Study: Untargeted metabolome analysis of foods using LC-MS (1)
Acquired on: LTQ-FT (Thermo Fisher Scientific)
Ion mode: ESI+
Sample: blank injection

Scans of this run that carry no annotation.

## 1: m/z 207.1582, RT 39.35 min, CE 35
dominant:
150.9881
major:
144.9783	132.9187
minor:
165.8612	179.0364	88.9769
trace:
146.8134	118.8636	188.8342	194.9039	129.0406

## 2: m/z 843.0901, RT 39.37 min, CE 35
dominant:
679.3339	787.0005	472.2505	623.0517
major:
761.1747	488.2128

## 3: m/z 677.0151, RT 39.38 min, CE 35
dominant:
667.6658	658.7412
major:
640.9938	659.4761	613.0398	631.3602
minor:
587.1679	512.9097	598.7243	357.3388

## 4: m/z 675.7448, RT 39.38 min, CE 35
dominant:
667.0568	600.2585	540.2115	598.6903
major:
532.7417	475.4221
minor:
656.8551

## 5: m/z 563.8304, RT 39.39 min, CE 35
dominant:
545.9050
major:
517.7885	547.2542	535.1581	501.4559
minor:
523.0328	549.1143

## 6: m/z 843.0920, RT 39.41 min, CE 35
dominant:
806.7593	788.8708	285.3230	727.6750
major:
771.0976	824.2419

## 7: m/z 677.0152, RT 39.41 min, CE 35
dominant:
658.7825	663.8699	631.0351	618.1805
major:
662.7831	506.9943	641.2788
minor:
628.7940	485.1176

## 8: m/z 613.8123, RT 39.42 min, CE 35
dominant:
610.2421	602.1876
major:
551.3720	594.7878	596.8745	439.2835	497.3246	560.9146	592.6530	425.7559
minor:
357.1592	554.2436	375.0527	500.8832	554.8838

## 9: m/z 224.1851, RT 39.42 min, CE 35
dominant:
182.8924	206.9423
minor:
211.8019

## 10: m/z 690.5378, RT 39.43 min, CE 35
dominant:
682.3077	649.0895	673.6705
major:
592.1458	680.8597	560.1348
minor:
618.4693

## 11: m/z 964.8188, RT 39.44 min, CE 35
dominant:
906.4419

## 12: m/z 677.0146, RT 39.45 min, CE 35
dominant:
344.1766
major:
658.7059

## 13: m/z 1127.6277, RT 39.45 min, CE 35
dominant:
1081.7543	1109.2720
major:
351.8366	394.8279	838.4838

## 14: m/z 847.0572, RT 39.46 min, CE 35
dominant:
829.3730	803.7155	793.9788
major:
579.3547

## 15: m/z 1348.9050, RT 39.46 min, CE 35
dominant:
1149.9559	1228.9751

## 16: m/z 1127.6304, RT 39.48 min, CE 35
dominant:
1110.6285	302.0058
major:
931.8755	327.1200

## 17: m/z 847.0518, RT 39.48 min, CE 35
dominant:
715.2731	800.6685	791.6364
major:
730.5131

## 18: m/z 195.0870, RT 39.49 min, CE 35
dominant:
137.9909
major:
153.8932
minor:
89.0090	177.0806	163.0289	149.0401
trace:
151.1041	133.0428	167.1100	139.0563

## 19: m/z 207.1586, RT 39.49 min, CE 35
dominant:
151.0959
major:
132.9290	145.0269
minor:
88.8842	188.9610
trace:
186.1710	165.9797	194.9367	161.1526	162.8197

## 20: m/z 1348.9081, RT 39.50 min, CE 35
dominant:
995.0017
major:
1313.5778

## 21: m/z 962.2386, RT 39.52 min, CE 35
dominant:
831.2703	952.4644
major:
416.3351
minor:
923.5013

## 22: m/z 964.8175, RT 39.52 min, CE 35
dominant:
943.7786
minor:
947.2375	348.6843

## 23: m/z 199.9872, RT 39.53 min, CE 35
dominant:
158.8734
major:
182.0916
minor:
163.8467
trace:
147.0634	97.0658	72.0371	86.0553	82.0471

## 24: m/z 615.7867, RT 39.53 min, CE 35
dominant:
571.1215	552.7318	547.9780
major:
571.8030	569.1667	551.8195	600.0102	574.3240	597.0249	615.7775	501.4527

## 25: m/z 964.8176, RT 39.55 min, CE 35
dominant:
887.8077	911.3972	941.6435
major:
935.3826

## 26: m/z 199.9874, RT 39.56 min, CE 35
dominant:
158.9475
minor:
158.0715	111.0359
trace:
181.9928	112.0067	126.0492	183.0777

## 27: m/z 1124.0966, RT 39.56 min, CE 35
dominant:
373.8725	991.7764
major:
585.3834	991.1677

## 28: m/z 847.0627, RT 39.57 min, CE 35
dominant:
828.9466	749.6411	828.0403
major:
721.5920	227.0183

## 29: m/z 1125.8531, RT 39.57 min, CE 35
dominant:
1090.6084	773.1691
major:
468.8737	1083.7988

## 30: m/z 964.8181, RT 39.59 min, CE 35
dominant:
946.6873	670.3521
major:
402.2599	593.2466	734.1853	921.6426
minor:
523.1895

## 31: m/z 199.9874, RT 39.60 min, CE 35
dominant:
158.8678
minor:
122.1152	169.0450	182.1807
trace:
179.1689

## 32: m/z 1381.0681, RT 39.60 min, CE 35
dominant:
543.5768

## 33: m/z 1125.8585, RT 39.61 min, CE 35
dominant:
1046.2417
major:
927.1234

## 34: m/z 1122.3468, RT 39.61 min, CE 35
dominant:
990.0842
major:
991.2661
minor:
890.2311	358.3208	1007.8997	1085.4303	677.7740	491.2736
trace:
766.0620	779.1340	877.9631

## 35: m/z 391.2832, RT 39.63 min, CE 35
dominant:
148.9282	150.0299	278.9408	167.0137	280.0569
major:
375.1158	260.8570	261.7496	328.9675	259.9233	350.9034
minor:
346.7862	382.6721	167.9767	373.9401	356.0000	155.0508	320.8077	339.1367	225.0017	325.1039	332.3405

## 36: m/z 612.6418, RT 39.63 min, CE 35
dominant:
594.8434	584.5717	526.4604	500.8072
major:
568.4485	484.8794	576.8007	360.3361	585.3606	516.3735	517.2188	524.8017	609.1692	524.1418	415.9756
minor:
574.3000	486.9792	422.4338

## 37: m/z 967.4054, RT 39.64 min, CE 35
dominant:
852.9692
major:
789.8675	299.0096	927.8351	736.4051	705.3798
minor:
924.8400	949.3393

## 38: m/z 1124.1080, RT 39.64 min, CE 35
dominant:
1063.6675	1105.2510
major:
926.3560	516.3528	928.6167

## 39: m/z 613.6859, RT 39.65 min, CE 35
dominant:
541.2856	498.9656	554.9216	562.9233
major:
328.3237	595.9468	556.0289	566.6682	479.2536	509.1649	484.9982	572.7520	577.9058	573.4252	285.0590	254.9756	192.8074
minor:
355.9409

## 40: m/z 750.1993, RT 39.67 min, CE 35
dominant:
711.3376
major:
736.6903

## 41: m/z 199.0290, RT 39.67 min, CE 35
dominant:
157.9491
major:
180.9909	163.1486	82.9688	96.9301
minor:
71.9849	92.9723	99.9548	128.0178	135.8621	70.8963	113.9200	81.1034	84.8997	135.0323	139.1626	120.8456	167.1641	137.0785	109.9731	156.2057
trace:
106.9345

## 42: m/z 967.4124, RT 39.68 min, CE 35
dominant:
937.0063	421.6412
major:
924.1299
minor:
836.9633

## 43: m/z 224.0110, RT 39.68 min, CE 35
dominant:
182.9014
major:
207.1849
minor:
200.8846

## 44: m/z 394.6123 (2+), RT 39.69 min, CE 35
dominant:
353.0675	383.5555	641.3459	338.9240	539.9777
major:
349.4525	293.9578	376.2354	295.5100	377.1257	132.8750	151.1178	121.3361
minor:
293.0672	359.4289	207.4371	282.0489	260.6114	331.0531	517.4605

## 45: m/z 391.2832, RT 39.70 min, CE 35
dominant:
280.0323	149.0154	149.9252
major:
329.1367	260.2892	278.8788	349.2509	350.8578
minor:
167.0138	383.7124	283.0389	333.1858	382.6984	375.3036	364.0836	324.2670	374.3307	338.9189	310.8501	235.0966	226.9531
trace:
323.0645

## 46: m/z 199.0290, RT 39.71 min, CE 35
dominant:
157.9924	181.0666
major:
142.1239	162.9977	96.8799
minor:
123.0386	100.0525	155.0679	110.9896	121.1342	170.8965	69.0001	135.0079	123.9409	99.0426	74.0653	66.9567	109.9805	122.0545
trace:
85.9279	179.8903	94.9299

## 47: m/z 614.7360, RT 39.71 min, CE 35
dominant:
570.1789	596.1597	571.0046	569.3403	597.4731
major:
358.1011	491.4785	529.1226
minor:
343.4022

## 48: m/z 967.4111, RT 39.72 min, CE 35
dominant:
926.3473	927.6827	931.0104	911.2641
major:
828.1334	802.5668
minor:
826.1433

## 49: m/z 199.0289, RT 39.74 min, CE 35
dominant:
157.8908
major:
181.1479	68.9778	163.0692
minor:
135.0910	170.9772	81.0632	156.1407	111.0159	96.9364	107.1224	128.0037	85.8999	125.0440	128.9628	138.9772	95.1155
trace:
98.0201	114.8652	104.9806

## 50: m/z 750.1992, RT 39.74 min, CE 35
dominant:
662.6546	731.7693
major:
707.6520	678.7398	714.0247	660.0604	333.8980
minor:
353.1495

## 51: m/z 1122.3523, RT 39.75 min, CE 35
dominant:
990.0123	777.9766	890.0142
major:
991.1356
minor:
878.2722	654.0108	1090.4176	885.9233	765.9874	633.0087	879.2792	590.2145	971.1975
trace:
908.2616	890.9623

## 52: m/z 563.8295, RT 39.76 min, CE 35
dominant:
545.1759	518.4767
major:
523.8751	459.9174	482.2425
minor:
427.8947	546.2691	469.2901

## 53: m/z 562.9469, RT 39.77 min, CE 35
dominant:
518.1041	520.6784	490.1345
major:
545.2868

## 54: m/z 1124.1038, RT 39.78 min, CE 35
dominant:
1100.0693
major:
399.0460	991.5570	1085.6937	400.0126
minor:
780.0454	714.3308	1051.7828

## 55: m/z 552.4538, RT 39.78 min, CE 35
dominant:
532.9464	493.2807	534.1672	423.2456
major:
516.0683	420.0015	362.1766	365.3783

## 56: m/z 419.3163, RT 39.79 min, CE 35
dominant:
401.0575	401.8887
major:
377.8062	399.2809	292.7475	375.4058	355.3259	376.1487	338.1289	274.6983	361.2448
minor:
384.3192	183.1252	348.1891	356.4157
trace:
285.3206

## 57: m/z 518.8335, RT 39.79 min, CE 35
dominant:
455.4990	498.1852	426.8373	392.8052	476.8380	418.2939
major:
341.4070	287.2712	482.8079	185.1692
minor:
281.0722	504.8897

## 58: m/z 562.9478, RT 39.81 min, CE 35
dominant:
373.1795	385.4241	436.4066	509.1674	545.1415
major:
525.7587	163.8964	519.0225	544.3234	472.3237	500.5013	494.8463
minor:
442.3256	517.2900

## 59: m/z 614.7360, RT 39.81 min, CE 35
dominant:
593.8024	578.0229	568.4546
major:
535.2741	444.2394	597.9739	596.5206	608.2725	516.4861	529.0777	584.9099
minor:
578.8978

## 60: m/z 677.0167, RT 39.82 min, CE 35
dominant:
658.4924	591.8721
major:
654.6721	605.0607
minor:
514.4335	619.1609

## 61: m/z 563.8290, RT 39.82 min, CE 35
dominant:
541.2477	522.9415
major:
442.3656	366.1876	527.3367	510.3355	520.7431	517.1203
minor:
321.3269	554.3245	466.9863	546.0202	436.3496

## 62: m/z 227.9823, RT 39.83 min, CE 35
dominant:
186.9827
trace:
157.1761	162.9511	167.9676

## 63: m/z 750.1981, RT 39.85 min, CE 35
dominant:
742.2291	726.6768	574.1282	602.7953	457.2351
major:
628.2458
